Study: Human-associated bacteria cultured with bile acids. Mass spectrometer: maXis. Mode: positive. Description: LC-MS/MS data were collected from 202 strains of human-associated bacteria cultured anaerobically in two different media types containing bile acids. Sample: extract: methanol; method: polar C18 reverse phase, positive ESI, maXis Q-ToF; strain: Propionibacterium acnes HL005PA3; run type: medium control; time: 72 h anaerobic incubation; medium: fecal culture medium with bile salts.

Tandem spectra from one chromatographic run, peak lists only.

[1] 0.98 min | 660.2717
(642.222, 428); (409.990, 531); (379.182, 952); (378.172, 959); (375.179, 456); (295.062, 442); (291.061, 415); (288.053, 449)
(264.143, 762); (247.138, 435); (246.133, 10000); (228.122, 884); (218.138, 2388); (210.113, 1109); (200.128, 3389); (171.076, 504)
(157.051, 497); (152.057, 728); (133.050, 728); (128.071, 463); (115.038, 558); (97.028, 1967)

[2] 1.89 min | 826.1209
(807.417, 356); (747.018, 558); (728.795, 405); (667.967, 356); (660.481, 364); (624.038, 566); (623.024, 1068); (622.030, 10000)
(587.581, 356); (535.652, 396); (475.783, 348); (457.828, 348); (430.152, 388); (417.941, 396); (402.066, 437); (343.971, 380)
(280.123, 421); (262.113, 477); (206.101, 656); (205.098, 1990); (189.071, 558); (188.070, 2306)

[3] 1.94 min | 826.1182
(691.509, 174); (665.015, 178); (623.033, 2262); (622.030, 10000); (602.384, 174); (541.016, 178); (540.014, 291); (478.056, 178)
(474.216, 160); (459.120, 163); (452.111, 167); (430.164, 178); (426.950, 218); (280.114, 272); (227.091, 352); (225.097, 163)
(205.097, 1053); (189.074, 821); (188.071, 5103); (160.852, 182); (146.059, 450); (144.078, 425)

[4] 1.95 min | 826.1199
(731.833, 178); (728.796, 182); (723.277, 201); (701.015, 201); (674.986, 209); (644.025, 197); (626.454, 182); (626.003, 315)
(623.034, 987); (622.028, 10000); (606.106, 201); (559.884, 243); (557.985, 178); (540.007, 228); (497.468, 190); (475.003, 205)
(433.027, 186); (425.112, 190); (205.097, 2089); (189.077, 403); (188.070, 4441); (146.060, 345)

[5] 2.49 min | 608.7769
(542.233, 1110); (541.227, 1312); (523.213, 612); (513.231, 668); (488.244, 1183); (460.257, 1133); (428.174, 769); (412.189, 829)
(375.168, 852); (371.152, 797); (337.149, 589); (284.161, 1588); (189.086, 10000); (188.102, 1312); (183.149, 677); (177.103, 806)
(173.090, 782); (171.077, 3123); (155.082, 852); (120.080, 769); (86.098, 741); (86.061, 663)

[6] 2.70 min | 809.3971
(809.400, 10000); (806.330, 2427); (800.404, 3096); (749.005, 2846); (689.859, 2385); (627.325, 2972); (590.252, 2846); (529.282, 2344)
(475.103, 2679); (442.737, 2511); (435.159, 2929); (415.231, 9789); (405.653, 2468); (268.173, 2761); (240.092, 3682); (229.152, 4019)
(211.144, 3139); (205.095, 2803); (189.085, 3389); (188.074, 3389); (183.151, 5944); (86.097, 7617)

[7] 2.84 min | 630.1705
(521.115, 624); (487.117, 649); (485.103, 564); (483.116, 1538); (476.115, 4368); (444.993, 760); (403.091, 624); (401.087, 573)
(377.055, 1094); (359.048, 675); (341.036, 769); (332.101, 1085); (331.100, 5386); (331.064, 649); (325.072, 2008); (304.088, 1564)
(303.087, 10000); (301.068, 538); (298.109, 513); (264.050, 632); (120.080, 641); (85.030, 974)

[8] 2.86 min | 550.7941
(503.778, 1245); (435.270, 2041); (435.232, 1122); (431.939, 1489); (398.064, 1204); (392.718, 1183); (356.143, 1163); (355.161, 1306)
(338.224, 1061); (337.228, 2898); (261.155, 1632); (245.129, 2532); (231.117, 3450); (230.115, 10000); (217.130, 2979); (213.088, 1245)
(185.132, 1224); (183.113, 2632); (136.075, 1959); (133.062, 2693); (129.105, 2062); (86.094, 2388)

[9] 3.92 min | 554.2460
(554.244, 10000); (551.262, 164); (538.255, 266); (537.242, 567); (536.245, 1266); (501.215, 266); (500.214, 452); (464.038, 208)
(419.760, 177); (366.927, 173); (362.179, 226); (355.014, 195); (345.173, 217); (344.050, 195); (332.870, 159); (315.864, 181)
(291.107, 177); (272.168, 181); (266.124, 199); (231.126, 159); (210.050, 155); (84.083, 168)

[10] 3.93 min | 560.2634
(560.264, 10000); (558.253, 340); (558.222, 220); (546.301, 232); (524.246, 274); (504.215, 220); (498.916, 238); (494.967, 298)
(481.193, 244); (474.318, 203); (469.923, 232); (432.863, 268); (427.976, 203); (416.190, 286); (376.966, 209); (374.450, 203)
(374.236, 226); (337.256, 215); (335.242, 262); (319.234, 590); (246.938, 250); (227.930, 310)

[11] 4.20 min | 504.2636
(504.261, 10000); (488.264, 415); (487.266, 536); (486.258, 1825); (483.263, 437); (468.248, 940); (461.281, 426); (425.206, 470)
(420.014, 251); (406.707, 612); (308.843, 240); (298.892, 328); (282.904, 350); (282.853, 339); (258.907, 426); (243.118, 470)
(210.907, 437); (173.960, 372); (162.921, 721); (120.077, 415)

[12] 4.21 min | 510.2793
(510.279, 10000); (508.255, 1009); (504.258, 804); (493.262, 498); (486.075, 434); (478.965, 613); (476.270, 549); (474.261, 1405)
(473.009, 447); (456.244, 907); (445.222, 447); (429.200, 511); (376.936, 536); (366.168, 587); (350.849, 754); (345.970, 460)
(340.879, 396); (335.991, 524); (272.901, 511); (174.145, 715); (152.983, 715); (140.067, 549)

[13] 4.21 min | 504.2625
(504.263, 10000); (488.251, 571); (487.260, 773); (486.346, 792); (486.252, 1197); (468.252, 461); (456.863, 1013); (440.748, 479)
(422.249, 681); (412.268, 645); (406.237, 755); (344.041, 700); (342.870, 663); (324.863, 829); (318.882, 442); (310.916, 626)
(254.938, 737); (228.897, 921); (217.099, 442); (191.043, 571); (172.884, 681); (119.084, 1086)

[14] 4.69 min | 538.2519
(538.251, 10000); (536.447, 907); (521.245, 751); (520.240, 1581); (503.232, 1710); (502.224, 1399); (426.988, 1166); (426.848, 829)
(409.242, 984); (401.267, 881); (388.859, 1088); (385.315, 803); (362.895, 1191); (322.880, 1010); (308.017, 984); (306.913, 881)
(250.927, 1450); (205.075, 958); (193.078, 1010); (179.055, 1243); (177.049, 1010); (168.937, 907)

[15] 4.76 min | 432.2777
(432.280, 10000); (429.259, 2703); (312.161, 2185); (299.013, 3507); (262.884, 1840); (219.040, 2243); (184.920, 1495); (168.934, 1438)
(158.964, 5862); (157.100, 1840); (116.917, 1955); (109.081, 2069); (90.976, 1840); (80.947, 2185)

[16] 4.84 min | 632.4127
(483.262, 524); (466.256, 673); (465.254, 2642); (448.245, 347); (447.241, 1816); (437.276, 319); (432.282, 401); (431.275, 1429)
(429.233, 168); (428.765, 281); (428.266, 305); (410.761, 278); (410.259, 677); (401.244, 191); (374.278, 682); (373.273, 2013)
(357.268, 581); (356.267, 2864); (355.263, 10000); (337.250, 588); (245.152, 184); (213.164, 240)

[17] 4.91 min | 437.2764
(435.287, 2025); (434.290, 4585); (433.278, 691); (428.197, 1412); (427.197, 1617); (414.162, 581); (409.180, 1947); (407.169, 989)
(404.112, 754); (361.165, 1099); (356.267, 1711); (355.264, 10000); (338.237, 628); (245.152, 1036); (235.168, 691); (227.178, 565)
(215.137, 832); (213.159, 785); (209.133, 612); (187.110, 581); (179.080, 612); (135.115, 628)

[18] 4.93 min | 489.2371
(483.264, 4407); (466.244, 1477); (465.254, 10000); (454.261, 1677); (453.261, 6958); (448.237, 1790); (447.415, 1163); (447.244, 4810)
(434.239, 1410); (432.279, 3132); (431.277, 6177); (429.241, 2013); (411.225, 4207); (355.261, 2439); (324.140, 1074); (254.198, 1298)
(213.165, 2751); (201.163, 1163); (199.146, 1320); (131.087, 2036); (82.947, 2416); (80.949, 4675)

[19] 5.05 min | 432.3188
(415.308, 2534); (338.021, 2394); (332.221, 2747); (299.047, 2534); (260.931, 1831); (259.079, 1972); (238.945, 2534); (229.073, 2183)
(225.047, 1972); (219.049, 2464); (205.081, 3662); (203.145, 5000); (189.125, 2605); (184.088, 1831); (175.115, 2183); (166.944, 2323)
(162.920, 2677); (161.131, 2605); (158.081, 2394); (99.041, 3027); (93.073, 3380); (90.976, 10000)

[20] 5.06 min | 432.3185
(414.293, 10000); (396.835, 3962); (360.901, 4056); (350.902, 5564); (339.264, 5000); (334.996, 3489); (322.261, 5093); (298.222, 3207)
(246.930, 5378); (213.164, 4056); (211.144, 3773); (210.122, 6036); (208.908, 6604); (201.161, 7924); (165.126, 4244); (161.133, 3773)
(158.967, 6604); (151.110, 3302); (134.021, 3773); (95.085, 4338); (93.072, 3302); (90.976, 6320)

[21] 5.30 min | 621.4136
(558.011, 3997); (541.010, 1362); (540.006, 10000); (477.989, 4053); (476.997, 648); (475.993, 3428); (457.986, 1321); (455.987, 3127)
(415.971, 1465); (413.983, 1027); (393.968, 2329); (373.959, 708); (354.946, 612); (353.958, 708); (351.960, 636); (350.961, 606)
(331.947, 1381); (291.941, 756); (289.947, 768); (287.944, 654); (270.921, 630); (269.935, 876)

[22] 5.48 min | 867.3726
(858.800, 323); (658.815, 376); (592.836, 316); (545.874, 391); (455.173, 1473); (454.174, 3286); (453.168, 10000); (414.894, 316)
(351.199, 474); (336.926, 316); (331.905, 399); (312.993, 466); (243.111, 526); (242.149, 414); (226.949, 632); (222.118, 376)
(158.968, 677); (139.133, 384); (121.081, 376); (120.991, 316); (103.053, 323); (87.101, 376)

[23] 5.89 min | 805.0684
(609.421, 121); (608.921, 197); (608.419, 271); (434.295, 303); (433.292, 1528); (417.289, 251); (416.285, 2162); (415.281, 10000)
(357.280, 254)

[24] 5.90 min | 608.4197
(578.904, 239); (468.274, 437); (467.280, 266); (450.260, 710); (449.257, 2507); (437.256, 296); (432.248, 342); (431.250, 1318)
(421.778, 349); (415.274, 239); (412.270, 285); (403.263, 425); (395.273, 255); (394.260, 680); (375.291, 270); (358.281, 1642)
(357.279, 10000); (339.271, 524); (321.253, 536); (301.214, 270); (261.187, 437); (207.139, 228)

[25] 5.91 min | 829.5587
(829.563, 474); (827.525, 142); (826.501, 147); (825.550, 114); (801.333, 114); (800.183, 114); (758.519, 226); (617.371, 114)
(573.234, 202); (505.264, 139); (471.251, 112); (455.293, 155); (439.267, 351); (438.268, 1819); (438.195, 270); (437.263, 10000)
(437.194, 1476); (435.258, 169); (433.291, 161); (416.281, 114); (415.284, 498); (184.072, 142)

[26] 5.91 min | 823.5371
(823.540, 10000); (805.538, 681); (628.372, 666); (627.895, 1080); (627.391, 2101); (618.402, 636); (615.336, 651); (609.889, 828)
(513.248, 814); (468.278, 799); (467.269, 2795); (449.259, 6240); (437.261, 8804); (437.186, 1021); (435.238, 681); (431.250, 5859)
(429.042, 636); (428.812, 710); (428.347, 725); (416.289, 651); (415.283, 2485); (207.159, 651)

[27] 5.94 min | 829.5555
(829.553, 598); (825.540, 286); (758.530, 111); (456.292, 225); (455.276, 456); (439.275, 616); (438.268, 2622); (438.200, 553)
(437.264, 10000); (437.191, 2429); (416.281, 550); (415.283, 876); (357.279, 177); (184.070, 627)

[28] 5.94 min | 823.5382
(823.537, 8657); (737.082, 723); (627.897, 1169); (627.392, 3115); (618.403, 1445); (615.462, 801); (592.374, 1012); (548.240, 736)
(518.306, 736); (485.258, 710); (467.264, 4246); (450.266, 920); (449.257, 7715); (437.264, 10000); (437.188, 2825); (432.272, 762)
(432.250, 710); (431.248, 5586); (415.284, 2010); (281.144, 867); (184.071, 959); (86.098, 684)

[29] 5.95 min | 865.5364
(810.985, 557); (806.477, 567); (620.334, 420); (593.230, 557); (547.230, 410); (495.206, 578); (479.251, 399); (476.241, 651)
(475.231, 3896); (474.243, 1439); (473.241, 10000); (438.264, 609); (437.264, 2363); (433.282, 462); (415.279, 1008); (392.139, 399)
(357.280, 473); (306.112, 431); (233.167, 420); (231.130, 651); (146.097, 557); (80.947, 1617)

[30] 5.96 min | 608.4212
(608.418, 387); (467.267, 1046); (450.266, 587); (449.259, 2585); (433.248, 278); (432.250, 442); (431.245, 820); (421.786, 317)
(421.277, 473); (413.231, 359); (412.267, 831); (403.272, 389); (394.263, 556); (359.285, 868); (358.280, 2759); (357.279, 10000)
(339.270, 503); (321.258, 278); (243.208, 331); (217.196, 370); (215.184, 548); (147.116, 298)
